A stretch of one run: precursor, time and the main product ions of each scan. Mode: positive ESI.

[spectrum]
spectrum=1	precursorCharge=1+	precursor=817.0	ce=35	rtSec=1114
m/z;intensity
621.1;0.072
535.8;0.051
534.8;0.053
533.8;0.163
531.9;0.072
457.5;0.099
443.9;0.089
442.7;0.056
441.8;0.459
440.8;0.191
439.8;1.000
438.9;0.143
438.0;0.484
347.9;0.090
346.0;0.155
344.0;0.102
343.6;0.052
242.0;0.079

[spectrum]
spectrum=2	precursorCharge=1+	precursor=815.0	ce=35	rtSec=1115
m/z;intensity
618.9;0.062
617.0;0.077
535.8;0.045
533.9;0.127
531.9;0.089
531.6;0.057
457.6;0.056
457.3;0.054
455.2;0.059
441.9;0.239
440.9;0.080
439.9;1.000
438.9;0.150
437.9;0.755
345.9;0.160
343.8;0.168
244.0;0.044
242.0;0.111

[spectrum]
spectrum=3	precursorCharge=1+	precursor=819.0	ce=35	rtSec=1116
m/z;intensity
621.1;0.058
620.9;0.054
619.0;0.070
535.9;0.109
533.8;0.135
459.5;0.077
443.8;0.157
442.8;0.135
441.8;0.973
440.9;0.168
439.9;1.000
438.9;0.070
437.9;0.221
347.9;0.193
345.9;0.195
343.9;0.059
343.7;0.062
242.0;0.068

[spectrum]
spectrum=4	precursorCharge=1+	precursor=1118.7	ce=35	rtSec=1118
m/z;intensity
1101.4;1.000
1101.2;0.966
1100.5;0.421
1085.1;0.238
1077.4;0.353
1076.3;0.279
1072.7;0.458
1037.8;0.277
1036.0;0.212
1027.8;0.240
1005.6;0.249
981.5;0.200
940.4;0.353
908.2;0.234
873.2;0.206
811.8;0.228
729.1;0.296
504.4;0.233

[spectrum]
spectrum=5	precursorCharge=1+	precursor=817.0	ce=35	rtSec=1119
m/z;intensity
619.0;0.042
616.9;0.043
535.9;0.073
533.8;0.119
532.0;0.041
457.6;0.042
457.3;0.052
444.0;0.045
441.9;0.394
440.9;0.130
439.8;1.000
438.9;0.124
437.9;0.321
347.9;0.079
345.9;0.100
343.9;0.084
244.0;0.069
241.9;0.081

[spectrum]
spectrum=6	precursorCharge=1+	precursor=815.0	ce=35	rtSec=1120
m/z;intensity
619.0;0.059
533.9;0.123
532.1;0.048
531.8;0.142
457.5;0.050
455.6;0.056
442.0;0.219
441.8;0.232
440.9;0.125
439.9;0.938
438.9;0.204
437.9;1.000
401.9;0.052
347.9;0.083
345.8;0.236
343.8;0.200
244.0;0.048
242.0;0.075

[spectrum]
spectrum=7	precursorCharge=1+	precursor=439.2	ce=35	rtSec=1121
m/z;intensity
423.0;0.072
422.1;0.794
421.4;0.153
420.9;0.082
420.6;0.048
420.0;0.074
398.8;0.066
398.5;0.058
396.7;0.055
396.1;0.049
393.2;0.044
393.0;0.064
392.0;0.059
345.8;0.045
324.8;0.158
261.0;0.063
260.0;1.000
242.0;0.101

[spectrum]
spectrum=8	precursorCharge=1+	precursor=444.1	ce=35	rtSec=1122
m/z;intensity
428.9;0.076
428.7;0.124
426.9;0.057
426.1;0.052
424.9;0.052
403.8;0.055
399.1;0.050
398.9;0.071
386.1;0.053
386.0;0.078
363.0;0.206
350.9;0.094
350.6;0.172
347.9;0.059
347.0;0.268
283.3;0.049
283.0;0.123
282.0;1.000

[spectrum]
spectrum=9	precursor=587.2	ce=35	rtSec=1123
m/z;intensity
576.5;0.502
575.4;0.408
574.8;0.338
574.5;0.300
570.7;0.317
569.8;0.317
564.1;0.383
556.2;0.612
555.0;0.300
544.8;0.305
542.0;0.371
540.7;0.417
537.7;0.305
488.0;0.342
479.0;0.360
426.1;1.000
260.0;0.302
165.9;0.635

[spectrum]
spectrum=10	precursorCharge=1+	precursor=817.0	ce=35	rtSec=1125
m/z;intensity
619.0;0.050
535.9;0.062
534.0;0.116
533.8;0.105
531.8;0.079
457.6;0.059
442.9;0.046
441.8;0.340
440.8;0.165
439.8;1.000
438.9;0.095
437.9;0.375
347.9;0.066
345.9;0.163
343.9;0.094
243.9;0.048
242.1;0.064
241.9;0.064

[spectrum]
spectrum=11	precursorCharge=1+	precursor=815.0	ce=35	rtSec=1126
m/z;intensity
619.0;0.073
618.7;0.048
617.0;0.075
533.9;0.180
532.0;0.093
531.8;0.111
457.6;0.071
457.4;0.086
455.5;0.067
441.9;0.252
440.9;0.107
439.9;1.000
438.9;0.208
437.9;0.911
345.9;0.174
343.9;0.209
243.8;0.048
241.9;0.143

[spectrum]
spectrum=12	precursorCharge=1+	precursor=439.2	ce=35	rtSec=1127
m/z;intensity
423.1;0.056
422.8;0.057
422.1;0.844
421.2;0.063
398.7;0.028
396.5;0.020
392.8;0.022
380.5;0.020
364.0;0.045
349.0;0.021
325.1;0.098
324.8;0.160
317.1;0.027
276.7;0.025
261.1;0.083
260.0;1.000
242.1;0.055
241.9;0.053

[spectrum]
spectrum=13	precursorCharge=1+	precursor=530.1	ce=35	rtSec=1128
m/z;intensity
511.9;0.026
511.0;0.063
487.9;0.023
487.6;0.020
483.9;1.000
482.8;0.030
482.4;0.030
296.9;0.030

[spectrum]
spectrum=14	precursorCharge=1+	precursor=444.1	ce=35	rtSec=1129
m/z;intensity
434.0;0.038
432.4;0.045
424.9;0.033
422.5;0.063
408.9;0.049
399.0;0.083
393.9;0.037
363.0;0.281
351.2;0.050
350.6;0.057
348.1;0.037
347.0;0.248
324.2;0.061
283.2;0.120
283.0;0.127
282.1;1.000
233.5;0.050
232.3;0.052

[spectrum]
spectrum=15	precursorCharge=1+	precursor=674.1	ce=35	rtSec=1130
m/z;intensity
652.1;0.039
457.6;0.062
441.8;0.101
440.9;0.059
439.8;0.285
438.8;0.052
438.6;0.040
438.0;0.085
314.8;0.045
314.5;0.040
299.9;0.046
299.0;0.442
298.0;0.216
297.0;1.000
295.0;0.092
267.0;0.040
234.1;0.074
233.1;0.401

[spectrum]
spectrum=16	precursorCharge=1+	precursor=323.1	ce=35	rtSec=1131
m/z;intensity
305.9;0.066
304.8;0.311
303.9;0.027
281.9;0.024
281.7;0.027
281.0;0.027
268.1;0.344
234.0;0.027
221.9;0.024
220.0;0.026
146.9;0.074
146.0;1.000

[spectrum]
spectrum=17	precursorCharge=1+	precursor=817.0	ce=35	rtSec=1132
m/z;intensity
535.8;0.055
533.9;0.143
532.0;0.067
531.8;0.076
457.6;0.089
457.4;0.069
443.0;0.046
441.9;0.383
440.9;0.164
439.9;1.000
438.9;0.137
437.9;0.461
347.9;0.056
345.9;0.142
343.9;0.117
341.9;0.043
243.9;0.064
242.0;0.107

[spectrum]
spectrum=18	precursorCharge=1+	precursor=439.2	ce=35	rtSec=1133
m/z;intensity
431.1;0.033
423.1;0.075
422.9;0.049
422.1;0.908
421.4;0.077
421.1;0.087
420.6;0.031
420.0;0.061
398.7;0.044
398.0;0.036
396.8;0.052
392.8;0.032
349.0;0.065
324.9;0.091
324.7;0.086
261.1;0.059
260.0;1.000
242.0;0.093

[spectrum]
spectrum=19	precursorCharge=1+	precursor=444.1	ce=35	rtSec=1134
m/z;intensity
431.9;0.053
428.9;0.108
427.0;0.073
419.0;0.052
403.8;0.220
403.0;0.053
402.8;0.051
402.0;0.056
398.9;0.224
396.9;0.064
363.0;0.202
361.9;0.068
347.9;0.091
347.1;0.183
317.0;0.167
283.1;0.113
282.9;0.086
282.0;1.000

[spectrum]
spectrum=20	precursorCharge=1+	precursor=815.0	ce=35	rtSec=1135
m/z;intensity
618.9;0.059
618.0;0.039
617.0;0.060
533.8;0.147
531.8;0.133
457.8;0.051
457.4;0.062
455.6;0.044
441.9;0.205
440.9;0.098
439.8;1.000
438.9;0.145
437.9;0.913
347.9;0.074
346.0;0.135
343.9;0.168
243.9;0.078
242.0;0.110

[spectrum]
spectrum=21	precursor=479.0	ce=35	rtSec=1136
m/z;intensity
455.4;0.061
438.9;0.144
437.9;1.000

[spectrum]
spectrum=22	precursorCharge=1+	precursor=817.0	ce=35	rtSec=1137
m/z;intensity
619.1;0.083
618.9;0.072
535.8;0.090
533.8;0.135
531.9;0.066
457.5;0.057
455.4;0.047
443.9;0.060
441.9;0.451
440.9;0.200
439.9;1.000
438.9;0.088
437.9;0.323
437.7;0.325
347.9;0.068
345.8;0.192
343.9;0.102
241.9;0.076

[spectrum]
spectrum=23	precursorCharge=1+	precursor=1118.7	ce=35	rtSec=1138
m/z;intensity
1101.3;1.000
1100.4;0.106
1099.2;0.108
1098.4;0.115
1083.3;0.144
1080.5;0.181
1072.6;0.156
1071.4;0.136
1071.1;0.303
1054.6;0.192
1047.7;0.117
987.0;0.109
954.9;0.162
935.2;0.109
892.7;0.120
892.1;0.140
681.0;0.109
609.2;0.115

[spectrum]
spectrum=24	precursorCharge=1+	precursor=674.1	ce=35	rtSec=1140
m/z;intensity
659.9;0.041
655.8;0.054
628.0;0.045
441.9;0.106
440.0;0.227
439.8;0.224
439.0;0.042
437.8;0.083
413.9;0.068
314.8;0.052
299.0;0.469
298.3;0.082
297.9;0.239
297.0;1.000
295.1;0.066
234.1;0.090
233.9;0.070
233.1;0.550

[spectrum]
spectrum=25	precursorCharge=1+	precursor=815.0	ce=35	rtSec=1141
m/z;intensity
619.2;0.070
618.9;0.075
533.9;0.146
531.9;0.104
457.5;0.078
455.6;0.056
441.9;0.272
441.1;0.100
440.9;0.104
439.8;1.000
438.9;0.116
438.7;0.117
437.9;0.984
345.9;0.188
345.7;0.157
343.9;0.234
342.0;0.071
242.0;0.126

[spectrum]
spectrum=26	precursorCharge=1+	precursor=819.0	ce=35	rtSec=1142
m/z;intensity
621.0;0.059
535.7;0.116
533.9;0.121
533.7;0.105
459.5;0.084
457.4;0.060
443.8;0.180
442.9;0.120
441.9;0.899
440.9;0.192
439.9;1.000
438.9;0.063
437.9;0.178
347.9;0.125
345.9;0.170
244.1;0.074
243.9;0.067
242.0;0.070

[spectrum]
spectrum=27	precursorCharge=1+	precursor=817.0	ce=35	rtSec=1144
m/z;intensity
619.2;0.064
619.0;0.062
535.9;0.079
533.9;0.128
531.9;0.051
457.3;0.061
443.9;0.074
443.7;0.048
442.9;0.069
441.9;0.588
440.9;0.177
439.9;1.000
438.9;0.095
437.9;0.339
347.9;0.075
346.0;0.185
343.8;0.092
242.0;0.103

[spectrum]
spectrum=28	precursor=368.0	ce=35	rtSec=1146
m/z;intensity
323.0;0.113
322.0;1.000

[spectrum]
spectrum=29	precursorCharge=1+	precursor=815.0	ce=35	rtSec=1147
m/z;intensity
619.0;0.055
617.0;0.057
533.8;0.140
531.9;0.120
457.4;0.055
457.2;0.066
455.5;0.056
441.9;0.237
441.0;0.080
440.8;0.090
439.9;1.000
438.9;0.160
437.9;0.836
345.9;0.197
344.0;0.114
343.8;0.108
243.9;0.051
241.9;0.124

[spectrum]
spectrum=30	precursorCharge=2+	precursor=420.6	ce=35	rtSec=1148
m/z;intensity
582.7;0.069
581.9;0.042
581.7;0.042
580.8;0.203
323.9;0.067
322.0;0.104
291.9;0.467
291.4;0.189
291.0;1.000
260.0;0.172
243.4;0.172
243.0;0.061
242.5;0.272
210.9;0.070
210.4;0.034
209.9;0.116
194.9;0.097
194.0;0.156

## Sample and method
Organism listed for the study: Lotus japonicus
Mass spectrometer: LTQ-FT (Thermo Fisher Scientific)
This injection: organism: Lotus japonicus; tissue: stem; ecotype: MG-20
Study: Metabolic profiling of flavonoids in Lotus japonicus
